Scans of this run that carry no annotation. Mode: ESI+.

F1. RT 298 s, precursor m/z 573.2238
add_peak(166.0863, 237)
add_peak(283.0614, 173)
add_peak(284.0678, 50)
add_peak(448.1376, 1000)
add_peak(449.1444, 477)
add_peak(450.1518, 99)
add_peak(451.1591, 48)
add_peak(456.3484, 123)
add_peak(573.2243, 58)

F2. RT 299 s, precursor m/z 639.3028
add_peak(289.1518, 45)
add_peak(301.1555, 1000)
add_peak(302.1568, 245)
add_peak(303.1683, 65)
add_peak(431.1833, 149)
add_peak(432.1795, 57)
add_peak(538.2522, 82)
add_peak(602.0250, 59)
add_peak(637.3141, 83)
add_peak(639.2968, 52)

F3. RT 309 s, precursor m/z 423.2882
add_peak(183.1779, 84)
add_peak(240.2320, 1000)
add_peak(241.2367, 198)
add_peak(335.2409, 53)
add_peak(355.2795, 45)
add_peak(371.2562, 124)
add_peak(423.2923, 47)

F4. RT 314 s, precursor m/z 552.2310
add_peak(357.2799, 136)
add_peak(395.2284, 805)
add_peak(396.2311, 171)
add_peak(413.2373, 1000)
add_peak(414.2404, 232)
add_peak(431.2490, 343)
add_peak(449.2609, 150)
add_peak(493.1946, 818)
add_peak(494.1961, 202)
add_peak(495.1946, 76)
add_peak(511.2030, 983)
add_peak(512.2059, 285)
add_peak(513.2054, 85)
add_peak(529.2151, 812)
add_peak(530.2178, 268)
add_peak(531.2117, 55)
add_peak(547.2259, 160)
add_peak(548.2268, 70)

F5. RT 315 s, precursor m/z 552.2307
add_peak(357.2780, 83)
add_peak(395.2259, 660)
add_peak(396.2274, 163)
add_peak(413.2375, 1000)
add_peak(414.2395, 223)
add_peak(431.2484, 391)
add_peak(432.2516, 83)
add_peak(449.2596, 84)
add_peak(453.2997, 52)
add_peak(493.1938, 615)
add_peak(494.1967, 196)
add_peak(495.1908, 66)
add_peak(511.2038, 868)
add_peak(512.2047, 228)
add_peak(513.2058, 64)
add_peak(529.2155, 603)
add_peak(530.2164, 228)
add_peak(547.2258, 167)

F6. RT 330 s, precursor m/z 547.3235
add_peak(465.2560, 49)
add_peak(509.3132, 49)
add_peak(544.3577, 144)
add_peak(545.3077, 74)
add_peak(547.3256, 1000)

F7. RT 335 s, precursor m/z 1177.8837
add_peak(339.2691, 64)
add_peak(357.2794, 1000)
add_peak(358.2828, 272)
add_peak(359.2850, 41)
add_peak(375.2897, 237)
add_peak(376.2936, 68)

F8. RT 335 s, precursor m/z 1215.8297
add_peak(431.2481, 43)
add_peak(805.5285, 77)
add_peak(823.5392, 1000)
add_peak(824.5423, 528)
add_peak(825.5452, 153)
add_peak(841.5491, 120)
add_peak(842.5551, 60)
add_peak(1215.8311, 55)

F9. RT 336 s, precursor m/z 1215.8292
add_peak(805.5297, 42)
add_peak(823.5390, 1000)
add_peak(824.5423, 522)
add_peak(825.5466, 147)

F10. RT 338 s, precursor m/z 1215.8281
add_peak(435.2479, 289)
add_peak(436.2577, 61)
add_peak(819.5073, 826)
add_peak(820.5106, 837)
add_peak(821.5203, 1000)
add_peak(822.5255, 521)
add_peak(823.5221, 195)
add_peak(824.5195, 86)
add_peak(825.5225, 269)
add_peak(826.5312, 169)
add_peak(837.5151, 45)
add_peak(838.5201, 50)

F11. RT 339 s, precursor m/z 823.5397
add_peak(355.2621, 173)
add_peak(373.2763, 242)
add_peak(413.2688, 161)
add_peak(429.2396, 486)
add_peak(430.2409, 270)
add_peak(431.2424, 148)
add_peak(435.2483, 572)
add_peak(436.2500, 156)
add_peak(436.3409, 155)
add_peak(465.2515, 174)
add_peak(624.3729, 285)
add_peak(624.8705, 421)
add_peak(625.3774, 286)
add_peak(632.3557, 209)
add_peak(805.5186, 210)
add_peak(820.5107, 381)
add_peak(821.5201, 1000)
add_peak(823.5339, 197)

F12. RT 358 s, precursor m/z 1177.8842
add_peak(339.2693, 60)
add_peak(357.2797, 1000)
add_peak(358.2830, 270)
add_peak(375.2899, 188)
add_peak(376.2931, 50)
add_peak(785.5928, 161)
add_peak(786.5961, 88)

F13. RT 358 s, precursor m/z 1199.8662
add_peak(415.2827, 1000)
add_peak(416.2861, 267)
add_peak(417.2885, 45)
add_peak(433.2929, 139)
add_peak(807.5744, 181)
add_peak(808.5775, 98)

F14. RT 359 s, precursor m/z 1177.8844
add_peak(339.2689, 107)
add_peak(357.2796, 1000)
add_peak(358.2827, 434)
add_peak(359.2858, 52)
add_peak(375.2897, 273)
add_peak(376.2932, 75)
add_peak(767.5814, 46)
add_peak(785.5920, 209)
add_peak(786.5956, 113)

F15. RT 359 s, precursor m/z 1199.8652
add_peak(415.2824, 1000)
add_peak(416.2862, 264)
add_peak(417.2890, 41)
add_peak(433.2929, 134)
add_peak(807.5742, 175)
add_peak(808.5782, 99)

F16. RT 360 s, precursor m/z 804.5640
add_peak(357.2792, 458)
add_peak(358.2833, 132)
add_peak(413.2669, 773)
add_peak(414.2704, 188)
add_peak(415.2823, 1000)
add_peak(416.2856, 165)
add_peak(433.2921, 143)
add_peak(608.4184, 55)
add_peak(608.9233, 42)

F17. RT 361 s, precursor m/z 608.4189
add_peak(175.1481, 47)
add_peak(275.2003, 55)
add_peak(339.2689, 69)
add_peak(357.2791, 1000)
add_peak(358.2823, 227)
add_peak(402.2599, 48)
add_peak(410.2568, 67)
add_peak(411.2627, 57)
add_peak(413.2366, 53)
add_peak(429.2313, 250)
add_peak(431.2467, 208)
add_peak(432.2472, 47)
add_peak(447.2413, 331)
add_peak(448.2462, 79)
add_peak(449.2569, 285)
add_peak(450.2600, 71)
add_peak(465.2513, 75)
add_peak(467.2694, 96)

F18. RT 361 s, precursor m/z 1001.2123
add_peak(355.2694, 72)
add_peak(357.2793, 1000)
add_peak(358.2820, 245)
add_peak(373.2760, 83)
add_peak(402.7602, 74)
add_peak(410.2593, 223)
add_peak(410.7578, 123)
add_peak(411.2645, 227)
add_peak(411.7648, 169)
add_peak(447.2436, 107)
add_peak(607.4089, 347)
add_peak(607.9149, 298)
add_peak(608.4183, 530)
add_peak(608.9197, 342)
add_peak(609.4235, 152)
add_peak(821.5338, 214)
add_peak(822.5316, 135)
add_peak(823.5275, 154)

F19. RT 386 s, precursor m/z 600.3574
add_peak(559.3311, 322)
add_peak(560.3344, 81)
add_peak(577.3420, 1000)
add_peak(578.3444, 370)
add_peak(579.3495, 80)
add_peak(595.3517, 339)
add_peak(596.3552, 128)

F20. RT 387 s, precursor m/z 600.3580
add_peak(559.3334, 384)
add_peak(560.3381, 113)
add_peak(577.3418, 1000)
add_peak(578.3431, 273)
add_peak(579.3603, 57)
add_peak(595.3516, 424)
add_peak(596.3523, 80)
add_peak(597.3514, 52)

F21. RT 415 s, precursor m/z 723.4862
add_peak(133.0869, 14)
add_peak(723.4869, 1000)

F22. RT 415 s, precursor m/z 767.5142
add_peak(359.2939, 36)
add_peak(399.2830, 32)
add_peak(767.5164, 1000)

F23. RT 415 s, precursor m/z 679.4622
add_peak(659.4766, 11)
add_peak(679.4624, 1000)

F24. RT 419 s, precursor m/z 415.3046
add_peak(81.0704, 48)
add_peak(135.1186, 64)
add_peak(149.1347, 109)
add_peak(161.1307, 76)
add_peak(163.1485, 54)
add_peak(175.1472, 145)
add_peak(179.1470, 47)
add_peak(187.1476, 67)
add_peak(189.1628, 46)
add_peak(201.1684, 50)
add_peak(203.1780, 57)
add_peak(215.1763, 160)
add_peak(243.2089, 48)
add_peak(399.3262, 144)
add_peak(400.3294, 51)
add_peak(415.3034, 1000)

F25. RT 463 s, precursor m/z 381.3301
add_peak(111.0412, 164)
add_peak(113.0164, 138)
add_peak(127.0336, 103)
add_peak(129.0477, 322)
add_peak(145.0447, 324)
add_peak(363.3170, 230)
add_peak(364.3227, 84)
add_peak(365.3034, 53)
add_peak(381.3293, 1000)

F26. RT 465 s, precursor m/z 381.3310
add_peak(111.0385, 121)
add_peak(113.0158, 43)
add_peak(127.0330, 86)
add_peak(129.0482, 302)
add_peak(131.0264, 45)
add_peak(145.0440, 136)
add_peak(348.2957, 50)
add_peak(363.3176, 151)
add_peak(365.2937, 96)
add_peak(381.3289, 1000)

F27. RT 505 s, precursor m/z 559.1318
add_peak(223.0651, 110)
add_peak(224.0640, 58)
add_peak(225.0438, 63)
add_peak(226.0452, 23)
add_peak(227.0439, 34)
add_peak(268.0009, 25)
add_peak(268.9962, 43)
add_peak(281.0528, 41)
add_peak(283.0485, 70)
add_peak(287.0041, 28)
add_peak(299.0623, 31)
add_peak(300.0654, 49)
add_peak(301.0578, 36)
add_peak(355.0685, 32)
add_peak(356.0679, 43)
add_peak(357.0701, 51)
add_peak(358.0703, 38)
add_peak(559.1323, 1000)

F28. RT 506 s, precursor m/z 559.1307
add_peak(80.9473, 26)
add_peak(207.0341, 22)
add_peak(209.0295, 32)
add_peak(223.0656, 69)
add_peak(224.0622, 30)
add_peak(225.0557, 52)
add_peak(227.0420, 47)
add_peak(268.9935, 49)
add_peak(281.0509, 45)
add_peak(283.0475, 27)
add_peak(285.0096, 30)
add_peak(286.0183, 29)
add_peak(299.0644, 26)
add_peak(301.0585, 71)
add_peak(355.0754, 44)
add_peak(357.0674, 116)
add_peak(358.0747, 50)
add_peak(559.1309, 1000)

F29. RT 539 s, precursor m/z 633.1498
add_peak(223.0639, 87)
add_peak(224.0618, 35)
add_peak(225.0586, 56)
add_peak(268.9937, 33)
add_peak(283.0478, 29)
add_peak(285.0092, 60)
add_peak(286.0107, 42)
add_peak(287.0053, 27)
add_peak(299.0624, 48)
add_peak(300.0637, 35)
add_peak(301.0593, 47)
add_peak(355.0705, 104)
add_peak(356.0694, 75)
add_peak(357.0686, 217)
add_peak(358.0666, 44)
add_peak(361.0253, 33)
add_peak(373.0956, 53)
add_peak(633.1489, 1000)

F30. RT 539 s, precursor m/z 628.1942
add_peak(149.0448, 104)
add_peak(223.0642, 683)
add_peak(224.0646, 129)
add_peak(225.0429, 277)
add_peak(267.0005, 187)
add_peak(281.0515, 236)
add_peak(285.0109, 409)
add_peak(286.0120, 138)
add_peak(299.0623, 486)
add_peak(300.0630, 133)
add_peak(341.0175, 99)
add_peak(355.0702, 1000)
add_peak(356.0699, 461)
add_peak(357.0688, 232)
add_peak(359.0302, 238)
add_peak(360.0296, 94)
add_peak(371.1018, 200)
add_peak(429.0891, 112)

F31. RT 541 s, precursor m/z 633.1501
add_peak(223.0613, 60)
add_peak(224.0648, 64)
add_peak(225.0611, 50)
add_peak(283.2630, 48)
add_peak(285.0122, 63)
add_peak(286.0159, 34)
add_peak(287.0088, 46)
add_peak(299.0621, 73)
add_peak(301.0633, 38)
add_peak(302.0573, 40)
add_peak(355.0680, 90)
add_peak(356.0681, 96)
add_peak(357.0666, 133)
add_peak(358.0730, 74)
add_peak(359.0271, 39)
add_peak(361.0254, 52)
add_peak(372.1005, 39)
add_peak(633.1512, 1000)

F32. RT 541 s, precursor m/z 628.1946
add_peak(149.0454, 88)
add_peak(223.0637, 707)
add_peak(225.0447, 265)
add_peak(226.0465, 106)
add_peak(266.9987, 225)
add_peak(281.0507, 200)
add_peak(285.0106, 408)
add_peak(286.0068, 117)
add_peak(299.0637, 384)
add_peak(300.0600, 251)
add_peak(341.0253, 103)
add_peak(355.0698, 1000)
add_peak(356.0713, 410)
add_peak(357.0651, 230)
add_peak(359.0293, 209)
add_peak(360.0290, 119)
add_peak(371.0981, 87)
add_peak(373.0930, 86)

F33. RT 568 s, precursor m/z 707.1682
add_peak(223.0638, 55)
add_peak(225.0591, 24)
add_peak(281.0503, 29)
add_peak(299.0612, 37)
add_peak(301.0594, 28)
add_peak(343.0148, 33)
add_peak(355.0700, 78)
add_peak(356.0697, 49)
add_peak(357.0680, 101)
add_peak(358.0667, 28)
add_peak(359.0265, 34)
add_peak(360.0313, 24)
add_peak(361.0245, 38)
add_peak(371.1031, 29)
add_peak(373.0962, 37)
add_peak(431.0855, 31)
add_peak(432.0859, 32)
add_peak(707.1689, 1000)

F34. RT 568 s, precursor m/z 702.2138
add_peak(167.0567, 94)
add_peak(223.0642, 324)
add_peak(225.0439, 146)
add_peak(267.0007, 117)
add_peak(281.0504, 117)
add_peak(285.0096, 250)
add_peak(297.0801, 91)
add_peak(299.0625, 316)
add_peak(300.0646, 129)
add_peak(341.0184, 202)
add_peak(355.0699, 1000)
add_peak(356.0697, 260)
add_peak(357.0685, 216)
add_peak(359.0301, 384)
add_peak(371.1017, 188)
add_peak(372.1005, 90)
add_peak(429.0895, 210)
add_peak(445.1177, 93)

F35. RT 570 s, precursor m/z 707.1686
add_peak(167.0576, 32)
add_peak(223.0638, 47)
add_peak(224.0627, 51)
add_peak(225.0614, 42)
add_peak(285.0120, 43)
add_peak(299.0630, 34)
add_peak(300.0570, 44)
add_peak(301.0637, 35)
add_peak(341.0225, 27)
add_peak(355.0667, 97)
add_peak(356.0689, 51)
add_peak(357.0666, 103)
add_peak(358.0704, 48)
add_peak(359.0276, 40)
add_peak(361.0252, 65)
add_peak(371.0987, 30)
add_peak(431.0880, 51)
add_peak(707.1671, 1000)

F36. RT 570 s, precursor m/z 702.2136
add_peak(73.0489, 103)
add_peak(149.0455, 97)
add_peak(223.0648, 391)
add_peak(225.0441, 150)
add_peak(266.9982, 83)
add_peak(281.0513, 209)
add_peak(285.0090, 318)
add_peak(297.0829, 127)
add_peak(299.0634, 314)
add_peak(341.0184, 140)
add_peak(355.0703, 1000)
add_peak(356.0692, 293)
add_peak(357.0700, 126)
add_peak(359.0306, 345)
add_peak(360.0265, 116)
add_peak(371.0977, 260)
add_peak(373.0847, 76)
add_peak(429.0863, 193)

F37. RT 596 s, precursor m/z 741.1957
add_peak(147.0658, 172)
add_peak(149.0446, 368)
add_peak(167.0560, 289)
add_peak(221.0853, 187)
add_peak(225.0430, 232)
add_peak(239.0948, 230)
add_peak(281.0517, 636)
add_peak(282.0502, 174)
add_peak(299.0617, 1000)
add_peak(300.0622, 256)
add_peak(301.0619, 189)
add_peak(341.0187, 284)
add_peak(344.9763, 149)
add_peak(355.0682, 260)
add_peak(359.0280, 428)
add_peak(415.0374, 319)
add_peak(416.0387, 146)
add_peak(429.0881, 131)

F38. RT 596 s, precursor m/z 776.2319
add_peak(167.0563, 87)
add_peak(223.0653, 345)
add_peak(225.0441, 123)
add_peak(281.0529, 183)
add_peak(285.0101, 222)
add_peak(297.0828, 112)
add_peak(299.0624, 426)
add_peak(300.0604, 152)
add_peak(341.0185, 175)
add_peak(355.0699, 1000)
add_peak(356.0717, 368)
add_peak(357.0678, 221)
add_peak(359.0299, 301)
add_peak(360.0291, 87)
add_peak(371.1017, 359)
add_peak(372.1033, 122)
add_peak(429.0869, 236)
add_peak(445.1203, 103)

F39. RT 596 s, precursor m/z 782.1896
add_peak(149.0460, 36)
add_peak(223.0641, 56)
add_peak(225.0588, 49)
add_peak(283.0484, 43)
add_peak(285.0083, 46)
add_peak(299.0627, 71)
add_peak(300.0628, 43)
add_peak(301.0584, 60)
add_peak(355.0711, 108)
add_peak(356.0724, 132)
add_peak(357.0706, 161)
add_peak(358.0688, 90)
add_peak(359.0668, 38)
add_peak(361.0271, 48)
add_peak(373.0982, 57)
add_peak(374.1007, 47)
add_peak(432.0815, 38)
add_peak(782.1870, 1000)

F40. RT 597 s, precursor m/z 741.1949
add_peak(147.0649, 203)
add_peak(149.0454, 603)
add_peak(167.0562, 280)
add_peak(221.0858, 231)
add_peak(225.0419, 202)
add_peak(239.0950, 337)
add_peak(281.0516, 505)
add_peak(285.0116, 150)
add_peak(299.0620, 1000)
add_peak(300.0628, 265)
add_peak(301.0604, 170)
add_peak(341.0194, 233)
add_peak(344.9791, 214)
add_peak(355.0692, 291)
add_peak(359.0284, 552)
add_peak(360.0287, 189)
add_peak(361.0282, 146)
add_peak(415.0368, 225)

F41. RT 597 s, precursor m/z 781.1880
add_peak(223.0671, 102)
add_peak(283.0525, 50)
add_peak(285.0107, 64)
add_peak(299.0618, 118)
add_peak(300.0660, 65)
add_peak(341.0203, 49)
add_peak(343.0152, 53)
add_peak(355.0678, 208)
add_peak(356.0690, 136)
add_peak(357.0689, 197)
add_peak(358.0710, 88)
add_peak(359.0336, 48)
add_peak(360.0303, 55)
add_peak(361.0265, 53)
add_peak(371.0956, 51)
add_peak(373.0980, 82)
add_peak(429.0882, 53)
add_peak(781.1860, 1000)

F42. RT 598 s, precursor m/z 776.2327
add_peak(149.0443, 91)
add_peak(223.0644, 350)
add_peak(266.9989, 82)
add_peak(281.0508, 186)
add_peak(285.0100, 263)
add_peak(299.0613, 412)
add_peak(300.0629, 176)
add_peak(301.0570, 88)
add_peak(341.0189, 215)
add_peak(355.0702, 1000)
add_peak(356.0700, 309)
add_peak(357.0695, 238)
add_peak(359.0274, 237)
add_peak(360.0322, 99)
add_peak(371.1020, 355)
add_peak(373.0848, 95)
add_peak(429.0869, 174)
add_peak(431.0910, 100)

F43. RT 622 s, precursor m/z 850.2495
add_peak(149.0459, 83)
add_peak(223.0639, 274)
add_peak(281.0518, 117)
add_peak(285.0103, 137)
add_peak(297.0834, 104)
add_peak(299.0632, 308)
add_peak(300.0630, 118)
add_peak(341.0169, 125)
add_peak(355.0698, 1000)
add_peak(356.0703, 212)
add_peak(357.0687, 202)
add_peak(359.0309, 239)
add_peak(360.0288, 78)
add_peak(371.1017, 437)
add_peak(372.1049, 97)
add_peak(429.0892, 268)
add_peak(430.0857, 120)
add_peak(445.1187, 194)

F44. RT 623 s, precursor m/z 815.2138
add_peak(147.0674, 107)
add_peak(149.0455, 215)
add_peak(167.0553, 131)
add_peak(221.0856, 200)
add_peak(225.0430, 129)
add_peak(239.0954, 395)
add_peak(267.0002, 154)
add_peak(281.0515, 237)
add_peak(285.0092, 215)
add_peak(299.0624, 396)
add_peak(300.0621, 118)
add_peak(341.0187, 94)
add_peak(355.0710, 1000)
add_peak(356.0709, 308)
add_peak(357.0669, 217)
add_peak(359.0290, 204)
add_peak(361.0280, 102)
add_peak(415.0372, 224)

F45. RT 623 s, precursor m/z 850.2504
add_peak(223.0635, 206)
add_peak(266.9992, 91)
add_peak(281.0517, 146)
add_peak(285.0090, 169)
add_peak(297.0820, 86)
add_peak(299.0627, 267)
add_peak(341.0177, 147)
add_peak(355.0702, 1000)
add_peak(356.0705, 337)
add_peak(357.0693, 188)
add_peak(359.0302, 302)
add_peak(360.0286, 107)
add_peak(371.1008, 290)
add_peak(372.0999, 106)
add_peak(373.0968, 92)
add_peak(429.0902, 260)
add_peak(430.0905, 91)
add_peak(445.1209, 97)

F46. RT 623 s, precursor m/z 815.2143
add_peak(147.0657, 104)
add_peak(149.0452, 189)
add_peak(167.0556, 157)
add_peak(221.0855, 250)
add_peak(225.0446, 127)
add_peak(239.0950, 347)
add_peak(240.0966, 102)
add_peak(267.0003, 81)
add_peak(281.0523, 245)
add_peak(285.0101, 137)
add_peak(299.0623, 521)
add_peak(300.0615, 97)
add_peak(341.0197, 127)
add_peak(355.0703, 1000)
add_peak(356.0716, 284)
add_peak(357.0689, 167)
add_peak(359.0284, 224)
add_peak(415.0383, 137)

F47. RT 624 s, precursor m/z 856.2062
add_peak(223.0635, 121)
add_peak(285.0088, 87)
add_peak(287.0089, 99)
add_peak(299.0600, 187)
add_peak(300.0643, 139)
add_peak(301.0597, 126)
add_peak(355.0701, 452)
add_peak(356.0710, 419)
add_peak(357.0669, 541)
add_peak(358.0660, 156)
add_peak(359.0296, 132)
add_peak(360.0274, 119)
add_peak(361.0271, 205)
add_peak(371.1013, 116)
add_peak(373.0994, 135)
add_peak(374.0980, 83)
add_peak(431.0889, 176)
add_peak(856.2076, 1000)

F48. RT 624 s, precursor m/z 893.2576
add_peak(149.0453, 88)
add_peak(221.0847, 69)
add_peak(223.0637, 139)
add_peak(239.0936, 113)
add_peak(281.0513, 108)
add_peak(299.0619, 267)
add_peak(300.0641, 74)
add_peak(341.0170, 137)
add_peak(355.0712, 1000)
add_peak(356.0705, 294)
add_peak(357.0688, 179)
add_peak(359.0282, 266)
add_peak(360.0296, 102)
add_peak(371.1004, 251)
add_peak(372.1028, 79)
add_peak(429.0888, 200)
add_peak(430.0915, 75)
add_peak(431.0880, 71)

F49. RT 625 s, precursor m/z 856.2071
add_peak(223.0648, 161)
add_peak(285.0099, 112)
add_peak(299.0666, 110)
add_peak(301.0601, 167)
add_peak(341.0175, 94)
add_peak(343.0186, 126)
add_peak(355.0724, 298)
add_peak(356.0688, 335)
add_peak(357.0689, 450)
add_peak(358.0654, 323)
add_peak(359.0331, 99)
add_peak(359.0558, 102)
add_peak(360.0300, 178)
add_peak(361.0211, 125)
add_peak(373.0966, 137)
add_peak(429.0862, 110)
add_peak(430.0929, 123)
add_peak(856.2097, 1000)

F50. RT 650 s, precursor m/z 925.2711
add_peak(223.0641, 166)
add_peak(281.0519, 138)
add_peak(285.0116, 122)
add_peak(299.0629, 382)
add_peak(300.0639, 87)
add_peak(341.0195, 158)
add_peak(355.0708, 1000)
add_peak(356.0717, 338)
add_peak(357.0687, 230)
add_peak(359.0285, 380)
add_peak(360.0289, 97)
add_peak(371.0997, 493)
add_peak(372.0999, 141)
add_peak(373.0963, 110)
add_peak(429.0891, 325)
add_peak(430.0883, 140)
add_peak(431.0901, 79)
add_peak(445.1201, 149)

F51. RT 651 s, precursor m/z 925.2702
add_peak(223.0634, 218)
add_peak(281.0519, 117)
add_peak(285.0101, 144)
add_peak(299.0623, 272)
add_peak(300.0637, 112)
add_peak(341.0176, 144)
add_peak(355.0702, 1000)
add_peak(356.0710, 311)
add_peak(357.0689, 203)
add_peak(359.0287, 325)
add_peak(360.0293, 113)
add_peak(371.1017, 467)
add_peak(372.1013, 164)
add_peak(373.0974, 115)
add_peak(429.0893, 315)
add_peak(430.0876, 146)
add_peak(431.0863, 111)
add_peak(445.1191, 160)

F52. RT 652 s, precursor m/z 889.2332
add_peak(149.0462, 223)
add_peak(167.0558, 210)
add_peak(221.0834, 322)
add_peak(225.0439, 289)
add_peak(239.0944, 327)
add_peak(281.0514, 244)
add_peak(285.0124, 150)
add_peak(299.0623, 502)
add_peak(341.0167, 240)
add_peak(355.0710, 1000)
add_peak(356.0704, 199)
add_peak(357.0664, 200)
add_peak(359.0287, 610)
add_peak(360.0288, 189)
add_peak(415.0389, 136)
add_peak(429.0885, 573)
add_peak(430.0869, 154)
add_peak(431.0869, 132)

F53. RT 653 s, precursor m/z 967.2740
add_peak(167.0548, 102)
add_peak(221.0826, 127)
add_peak(223.0641, 139)
add_peak(281.0520, 177)
add_peak(285.0106, 134)
add_peak(299.0623, 292)
add_peak(300.0646, 102)
add_peak(341.0174, 191)
add_peak(355.0704, 1000)
add_peak(356.0695, 380)
add_peak(357.0668, 192)
add_peak(359.0282, 430)
add_peak(360.0296, 142)
add_peak(371.1025, 347)
add_peak(372.0997, 125)
add_peak(429.0873, 355)
add_peak(430.0907, 189)
add_peak(431.0841, 116)

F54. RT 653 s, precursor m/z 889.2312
add_peak(147.0673, 165)
add_peak(149.0454, 134)
add_peak(167.0551, 149)
add_peak(221.0836, 243)
add_peak(222.0852, 135)
add_peak(225.0426, 288)
add_peak(239.0956, 387)
add_peak(281.0515, 139)
add_peak(285.0070, 186)
add_peak(299.0629, 350)
add_peak(341.0189, 272)
add_peak(355.0703, 1000)
add_peak(356.0697, 371)
add_peak(357.0641, 163)
add_peak(359.0287, 563)
add_peak(360.0283, 357)
add_peak(429.0882, 560)
add_peak(430.0905, 179)

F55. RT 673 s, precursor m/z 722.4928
add_peak(439.2024, 80)
add_peak(495.2657, 270)
add_peak(496.2691, 86)
add_peak(551.3293, 388)
add_peak(552.3302, 125)
add_peak(607.3925, 385)
add_peak(608.3976, 154)
add_peak(663.4518, 280)
add_peak(664.4629, 115)
add_peak(685.4355, 1000)
add_peak(686.4401, 295)

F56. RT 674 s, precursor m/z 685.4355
add_peak(685.4358, 1000)

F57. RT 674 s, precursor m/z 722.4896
add_peak(439.2024, 45)
add_peak(495.2650, 339)
add_peak(496.2701, 123)
add_peak(551.3291, 333)
add_peak(552.3326, 159)
add_peak(607.3915, 350)
add_peak(608.3943, 139)
add_peak(663.4530, 225)
add_peak(664.4567, 108)
add_peak(685.4355, 1000)
add_peak(686.4409, 293)

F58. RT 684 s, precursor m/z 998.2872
add_peak(223.0642, 178)
add_peak(281.0501, 155)
add_peak(285.0120, 112)
add_peak(299.0628, 314)
add_peak(300.0648, 107)
add_peak(341.0188, 146)
add_peak(355.0701, 1000)
add_peak(356.0718, 333)
add_peak(357.0693, 241)
add_peak(359.0278, 343)
add_peak(360.0272, 89)
add_peak(371.1030, 511)
add_peak(372.1013, 209)
add_peak(373.0978, 132)
add_peak(429.0896, 341)
add_peak(430.0885, 168)
add_peak(445.1211, 229)
add_peak(446.1236, 115)

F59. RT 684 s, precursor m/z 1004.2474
add_peak(299.0620, 335)
add_peak(301.0574, 188)
add_peak(341.0167, 240)
add_peak(355.0679, 1000)
add_peak(356.0701, 622)
add_peak(357.0684, 826)
add_peak(358.0703, 255)
add_peak(359.0276, 265)
add_peak(361.0327, 266)
add_peak(371.0988, 402)
add_peak(372.1002, 378)
add_peak(373.0959, 323)
add_peak(374.0939, 172)
add_peak(429.0872, 408)
add_peak(430.0844, 276)
add_peak(431.0891, 272)
add_peak(445.1158, 197)
add_peak(1004.2465, 978)

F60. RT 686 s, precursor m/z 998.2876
add_peak(223.0656, 180)
add_peak(281.0492, 122)
add_peak(285.0107, 145)
add_peak(299.0629, 380)
add_peak(341.0185, 185)
add_peak(355.0709, 1000)
add_peak(356.0708, 327)
add_peak(357.0687, 209)
add_peak(359.0276, 308)
add_peak(360.0307, 96)
add_peak(371.1004, 515)
add_peak(372.1013, 141)
add_peak(373.0916, 117)
add_peak(415.0391, 89)
add_peak(429.0892, 278)
add_peak(430.0866, 151)
add_peak(445.1164, 183)
add_peak(446.1158, 97)

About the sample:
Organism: Acinonyx jubatus
MS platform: maXis
Preparation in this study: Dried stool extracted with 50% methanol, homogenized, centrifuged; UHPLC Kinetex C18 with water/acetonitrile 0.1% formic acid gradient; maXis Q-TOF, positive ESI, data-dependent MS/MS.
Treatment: Special Beef diet
Material: feces
Health: healthy
Data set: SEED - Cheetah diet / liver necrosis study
